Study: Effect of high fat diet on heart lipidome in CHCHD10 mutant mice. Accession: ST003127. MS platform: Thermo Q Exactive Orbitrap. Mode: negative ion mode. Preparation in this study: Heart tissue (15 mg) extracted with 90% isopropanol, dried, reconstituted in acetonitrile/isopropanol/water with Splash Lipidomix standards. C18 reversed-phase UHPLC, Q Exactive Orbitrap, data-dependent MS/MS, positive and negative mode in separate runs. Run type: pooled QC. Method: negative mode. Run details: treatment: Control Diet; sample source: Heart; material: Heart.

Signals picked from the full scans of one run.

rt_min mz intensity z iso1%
14.98 212.768 1.2e5 - -
14.98 1037.490 1.0e5 - -
15.00 927.521 7.7e5 - -
15.00 935.534 4.2e5 - -
15.00 991.638 3.3e5 - -
15.00 902.527 3.1e5 - -
15.00 987.538 3.0e5 - -
15.00 843.532 2.5e5 - -
15.00 944.509 1.3e5 1 69
15.00 1049.508 1.1e5 - -
15.01 1059.625 1.0e5 - -
15.01 213.760 9.0e4 - -
15.02 720.490 4.9e5 - -
15.02 928.524 3.4e5 1 41
15.02 910.515 1.0e5 - -
15.02 1028.535 8.4e4 - -
15.03 995.506 1.5e5 - -
15.04 820.513 1.6e5 - -
15.04 1566.956 9.8e4 - -
15.05 719.486 8.5e5 - -
15.05 772.519 1.7e5 - -
15.06 1594.072 2.0e5 - -
15.06 895.533 1.8e5 - -
15.06 1065.993 1.6e5 - -
15.06 945.567 1.3e5 - -
15.07 204.401 9.0e4 - -
15.08 1093.299 8.7e4 - -
15.09 808.549 2.0e5 - -
15.10 868.531 3.2e5 - -
15.10 710.476 3.0e5 1 59
15.10 845.470 1.5e5 - -
15.10 1542.050 1.5e5 1 109
15.10 646.508 1.3e5 - -
15.10 634.881 9.3e4 - -
15.12 892.531 4.0e5 1 48
15.12 1592.067 3.6e5 1 102
15.12 916.464 3.4e5 1 72
15.12 944.561 2.2e5 - -
15.12 846.465 1.6e5 - -
15.12 289.056 1.3e5 - -
15.12 690.004 9.3e4 - -
15.13 871.484 5.9e5 1 69
15.13 527.451 2.9e5 - -
15.13 870.469 2.7e5 - -
15.13 884.484 1.9e5 - -
15.13 1566.053 1.8e5 1 71
15.13 984.453 1.6e5 - -
15.14 922.482 4.4e5 1 69
15.14 1574.020 4.3e5 1 92
15.14 990.469 1.5e5 - -
15.14 886.432 1.5e5 - -
15.14 974.595 1.3e5 - -
15.14 866.547 1.3e5 - -
15.14 1596.002 1.3e5 - -
15.14 809.551 1.2e5 - -
15.15 844.465 2.9e5 - -
15.15 249.977 9.8e4 - -
15.16 849.503 2.9e5 - -
15.16 973.441 1.1e5 - -
15.16 847.468 1.0e5 - -
15.16 1598.008 8.7e4 - -
15.16 906.465 8.1e4 - -
15.17 526.447 5.0e5 - -
15.17 792.510 3.5e5 - -
15.17 933.449 8.8e4 - -
15.17 814.516 1.3e5 - -
15.17 936.437 1.0e5 - -
15.17 995.573 9.8e4 - -
15.17 1577.029 9.4e4 - -
15.19 543.437 2.7e5 - -
15.19 973.592 2.6e5 - -
15.19 747.508 2.3e5 - -
15.19 1597.004 1.3e5 - -
15.19 974.443 9.4e4 - -
15.19 763.510 8.5e4 - -
15.19 1476.062 8.1e4 - -
15.20 910.554 1.5e5 - -
15.20 750.539 1.5e5 - -
15.20 233.066 9.8e4 - -
15.20 517.422 9.8e4 - -
15.20 991.476 9.0e4 - -
15.20 516.417 1.5e5 - -
15.20 934.440 1.4e5 1 62
15.20 939.469 1.3e5 - -
15.20 793.515 1.1e5 - -
15.20 812.484 1.1e5 - -
15.20 850.512 1.0e5 - -
15.21 764.522 2.0e5 - -
15.21 765.575 1.8e5 - -
15.21 813.489 1.6e5 - -
15.21 1475.057 1.1e5 - -
15.21 673.524 1.0e5 - -
15.21 900.488 9.6e4 - -
15.21 912.452 9.6e4 - -
15.22 885.486 1.2e5 - -
15.22 740.518 1.1e5 - -
15.22 1477.063 8.1e4 - -
15.23 780.479 2.2e5 1 41
15.23 544.441 1.4e5 - -
15.23 863.506 1.2e5 - -
15.23 832.512 5.3e5 - -
15.23 735.556 2.6e5 1 32
15.23 938.454 1.0e5 - -
15.23 1399.811 9.6e4 - -
15.23 723.521 9.4e4 - -
15.23 1546.004 8.1e4 - -
15.24 795.517 5.5e5 - -
15.24 871.533 1.6e5 1 57
15.24 836.531 1.1e5 - -
15.24 985.457 9.6e4 - -
15.24 932.438 8.7e4 - -
15.25 765.526 1.3e5 - -
15.25 686.476 1.2e5 - -
15.25 766.579 9.1e4 - -
15.25 271.054 9.1e4 - -
15.26 893.557 2.5e5 - -
15.26 834.565 1.6e5 - -
15.26 926.591 1.1e5 - -
15.26 848.467 1.0e5 - -
15.27 796.520 3.0e5 - -
15.27 951.521 2.6e5 1 47
15.27 805.482 2.0e5 - -
15.27 821.470 1.6e5 1 43
15.27 1398.808 1.5e5 - -
15.29 901.503 1.2e5 - -
15.29 602.481 9.4e4 - -
15.30 650.948 9.9e4 - -
15.31 847.548 8.6e4 - -
15.32 804.479 4.6e5 - -
15.32 979.520 1.2e5 - -
15.32 1014.496 1.0e5 - -
15.33 835.567 1.1e5 - -
15.34 901.578 3.8e5 - -
15.34 1518.049 2.8e5 1 75
15.34 848.546 1.2e5 - -
15.34 806.493 1.2e5 - -
15.34 1030.523 1.1e5 - -
15.34 207.029 1.0e5 - -
15.34 1025.509 1.0e5 - -
15.36 797.533 4.1e5 1 61
15.36 957.521 2.7e5 - -
15.36 1568.067 2.5e5 1 122
15.37 964.539 1.6e5 - -
15.37 823.549 8.6e5 - -
15.37 858.565 3.0e5 - -
15.37 1024.504 1.8e5 - -
15.37 739.502 1.8e5 - -
15.37 902.582 1.7e5 - -
15.37 1013.492 1.4e5 - -
15.38 900.575 5.3e5 - -
15.38 962.534 5.2e5 - -
15.38 910.519 4.2e5 - -
15.38 744.497 1.4e5 - -
15.38 818.530 7.6e5 - -
15.38 1598.088 1.3e5 - -
15.39 1031.536 1.5e5 - -
15.40 785.516 5.5e5 - -
15.40 911.532 4.1e5 - -
15.40 967.638 3.9e5 1 70
15.40 958.521 2.1e5 - -
15.40 206.893 1.6e5 - -
15.40 831.571 5.7e5 - -
15.40 206.768 1.8e5 - -
15.41 956.517 4.6e5 - -
15.41 845.556 3.2e5 - -
15.41 976.491 1.7e5 - -
15.42 820.512 7.7e5 1 62
15.42 941.542 2.2e5 - -
15.42 879.532 2.1e5 - -
15.42 913.539 1.4e5 - -
15.43 1266.982 1.8e5 - -
15.43 978.506 1.4e5 - -
15.43 827.644 2.5e5 - -
15.43 1599.094 1.4e5 - -
15.45 766.536 9.0e5 1 49
15.46 819.532 3.7e5 - -
15.46 206.642 3.6e5 - -
15.46 1582.104 1.3e5 - -
15.46 844.553 9.1e5 - -
15.46 878.529 4.3e5 - -
15.46 912.537 2.2e5 - -
15.46 206.519 1.5e5 - -
15.46 294.179 1.3e5 - -
15.46 846.525 9.4e4 - -
15.47 940.538 2.7e5 - -
15.49 927.527 3.2e5 1 59
15.49 963.538 3.1e5 - -
15.49 1583.107 1.9e5 1 67
15.50 812.546 6.0e5 - -
15.50 803.553 1.6e5 - -
15.51 760.491 9.1e5 1 47
15.51 768.544 1.8e5 - -
15.54 813.549 3.1e5 - -
15.54 687.479 2.4e5 - -
15.54 249.977 1.2e5 - -
15.55 1527.061 5.8e5 1 88
15.55 836.523 2.7e5 - -
15.55 1166.989 1.6e5 - -
15.56 854.495 1.9e5 - -
15.56 790.541 1.7e5 - -
15.56 1595.050 1.1e5 - -
15.56 379.268 1.1e5 - -
15.57 686.476 5.6e5 - -
15.57 1492.010 2.1e5 1 82
15.57 944.563 1.6e5 1 69
15.57 867.549 1.4e5 - -
15.57 944.509 1.4e5 - -
15.58 830.480 3.5e5 - -
15.58 926.591 2.3e5 1 81
15.58 875.459 2.1e5 - -
15.58 719.462 2.0e5 1 23
15.58 845.426 2.0e5 - -
15.58 837.526 1.5e5 - -
15.59 909.549 7.4e5 1 57
15.59 881.477 1.9e5 - -
15.59 271.045 1.8e5 - -
15.60 765.566 2.4e5 - -
15.60 829.477 1.7e5 - -
15.60 869.534 1.3e5 - -
15.61 831.484 1.7e5 - -
15.61 1068.667 1.7e5 1 89
15.61 1021.524 1.2e5 - -
15.61 297.152 1.2e5 - -
15.61 786.471 1.0e5 - -
15.61 953.538 4.7e5 - -
15.62 803.460 1.5e5 - -
15.62 970.525 1.4e5 - -
15.63 1165.689 2.4e5 - -
15.63 871.446 1.2e5 - -
15.63 843.476 1.0e5 - -
15.63 312.171 8.7e4 - -
15.63 1015.503 8.3e4 - -
15.65 718.481 1.0e6 1 40
15.65 764.563 8.4e5 - -
15.65 792.518 6.0e5 1 43
15.65 954.538 2.3e5 - -
15.66 831.545 1.3e5 - -
15.66 279.071 8.5e4 - -
15.67 839.562 2.2e5 - -
15.67 1263.714 1.6e5 - -
15.67 886.431 1.0e5 - -
15.67 271.054 9.3e4 - -
15.67 650.948 8.0e4 - -
15.68 874.542 2.6e5 - -
15.69 939.525 3.9e5 1 64
15.69 839.504 3.0e5 1 43
15.69 339.199 2.5e5 - -
15.69 1166.692 2.0e5 - -
15.69 832.549 1.8e5 - -
15.69 379.268 1.1e5 - -
15.70 1247.721 4.0e5 1 72
15.70 838.559 3.7e5 - -
15.70 814.530 2.2e5 - -
15.70 847.534 1.6e5 - -
15.70 861.583 1.6e5 - -
15.70 848.539 1.5e5 - -
15.70 1264.714 1.5e5 - -
15.70 939.993 1.3e5 - -
15.71 1151.632 1.2e5 - -
15.71 248.921 9.8e4 - -
15.72 602.482 2.3e5 1 50
15.72 855.497 1.4e5 - -
15.72 749.494 1.4e5 - -
15.72 856.496 1.2e5 - -
15.72 221.154 1.2e5 - -
15.72 294.178 9.7e4 - -
15.72 919.549 8.8e4 - -
15.74 860.580 2.4e5 - -
15.74 776.524 2.3e5 - -
15.74 1065.992 1.4e5 - -
15.76 781.482 1.8e5 - -
15.76 748.491 1.8e5 - -
15.76 838.519 1.7e5 - -
15.76 822.530 1.6e5 - -
15.76 797.469 1.0e5 - -
15.77 813.526 7.0e5 - -
15.77 931.995 2.4e5 1 20
15.77 843.510 1.2e5 - -
15.78 752.535 8.0e5 - -
15.78 898.552 5.0e5 1 33
15.78 846.469 1.3e5 - -
15.78 777.529 1.1e5 - -
15.78 1526.020 1.0e5 - -
15.78 340.202 8.6e4 - -
15.79 880.509 1.2e5 - -
15.79 860.492 1.1e5 - -
15.79 894.471 8.3e4 - -
15.79 821.472 8.0e4 - -
15.80 874.558 1.5e5 - -
15.80 715.500 1.4e5 - -
15.80 784.547 9.8e4 - -
15.80 559.472 8.3e4 - -
15.81 897.549 7.8e5 - -
15.81 785.516 4.3e5 - -
15.81 780.479 3.5e5 - -
15.81 847.484 2.2e5 - -
15.81 932.497 1.9e5 - -
15.81 837.494 1.5e5 - -
15.81 1183.746 1.2e5 - -
15.82 858.512 3.5e5 - -
15.82 898.484 2.1e5 - -
15.82 1539.045 1.8e5 1 53
15.82 914.460 1.6e5 1 66
15.82 1544.066 1.5e5 1 92
15.82 909.507 1.3e5 - -
15.82 1517.054 1.3e5 1 144
15.82 825.504 1.3e5 - -
15.82 634.881 1.1e5 - -
15.82 851.518 1.0e5 - -
15.83 1555.089 1.4e5 - -
15.83 1509.092 1.1e5 - -
15.83 1557.095 9.8e4 - -
15.83 1566.959 9.3e4 - -
15.83 1536.109 8.8e4 - -
15.84 931.494 2.2e5 - -
15.84 949.591 1.6e5 1 75
15.84 803.553 1.5e5 - -
15.84 860.483 9.9e4 - -
15.85 857.515 2.7e5 - -
15.85 1548.071 1.9e5 1 81
15.85 873.457 1.5e5 - -
15.85 740.523 1.5e5 - -
15.85 1537.043 1.4e5 1 105
15.85 899.484 1.3e5 - -
15.85 233.066 9.8e4 - -
15.86 841.521 1.0e6 - -
15.86 744.497 9.0e5 - -
15.86 892.465 2.0e5 - -
15.86 970.577 1.6e5 - -
15.86 1528.078 1.4e5 1 148
15.86 856.507 1.3e5 - -
15.86 1519.056 1.3e5 - -
15.86 960.452 9.1e4 - -
15.87 297.152 1.5e5 - -
15.87 1556.092 1.4e5 - -
15.87 946.569 1.3e5 - -
15.87 903.491 1.3e5 1 67
15.87 812.485 1.0e5 - -
15.88 325.184 3.6e5 - -
15.88 868.532 2.7e5 - -
15.88 1594.079 1.6e5 - -
15.88 688.457 1.1e5 - -
15.88 820.466 1.0e5 1 84
15.88 249.977 9.5e4 - -
15.88 221.154 9.5e4 - -
15.89 1221.745 9.9e5 1 69
15.89 910.515 1.4e5 - -
15.89 242.176 1.1e5 - -
15.89 725.475 9.6e4 - -
15.89 957.514 8.5e4 - -
15.90 892.562 1.8e5 - -
15.90 766.503 1.4e5 - -
15.90 967.638 9.5e4 - -
15.91 890.554 5.2e5 - -
15.91 1012.551 1.4e5 1 37
15.91 845.549 9.8e4 - -
15.92 774.508 6.4e5 - -
15.92 778.569 2.6e5 1 51
15.92 924.560 1.6e5 - -
15.92 854.495 1.3e5 - -
15.92 1224.756 1.0e5 - -
15.93 869.556 8.1e5 1 57
15.93 788.547 8.0e5 1 48
15.93 835.532 6.7e5 1 27
15.93 810.527 5.2e5 - -
15.93 1017.654 1.3e5 - -
15.93 961.549 1.2e5 - -
15.93 880.588 9.9e4 - -
15.94 944.562 8.3e5 1 68
15.94 893.566 6.6e5 - -
15.94 866.546 4.1e5 - -
15.94 891.557 3.3e5 - -
15.94 1006.533 2.0e5 - -
15.94 619.434 1.5e5 - -
15.94 1559.098 1.2e5 - -
15.94 795.558 1.1e5 - -
15.94 1586.119 1.1e5 - -
15.95 804.479 2.0e5 - -
15.96 811.532 2.4e5 - -
15.96 936.534 2.0e5 1 30
15.96 820.548 1.4e5 - -
15.97 608.245 1.2e5 - -
15.98 693.996 3.5e5 - -
15.98 986.534 3.1e5 1 60
15.98 797.534 2.2e5 1 55
15.99 920.558 9.1e5 1 34
15.99 1569.067 1.8e5 - -
15.99 1580.094 1.6e5 1 77
15.99 810.565 1.6e5 - -
15.99 309.170 1.2e5 - -
16.00 793.552 1.6e5 - -
16.00 749.523 1.5e5 - -
16.02 934.522 4.0e5 1 74
16.03 215.009 4.1e5 - -
16.03 992.642 2.8e5 1 32
16.04 916.570 4.0e5 - -
16.04 964.538 2.8e5 1 77
16.04 1568.068 2.5e5 - -
16.04 720.496 2.4e5 - -
16.04 908.520 2.1e5 - -
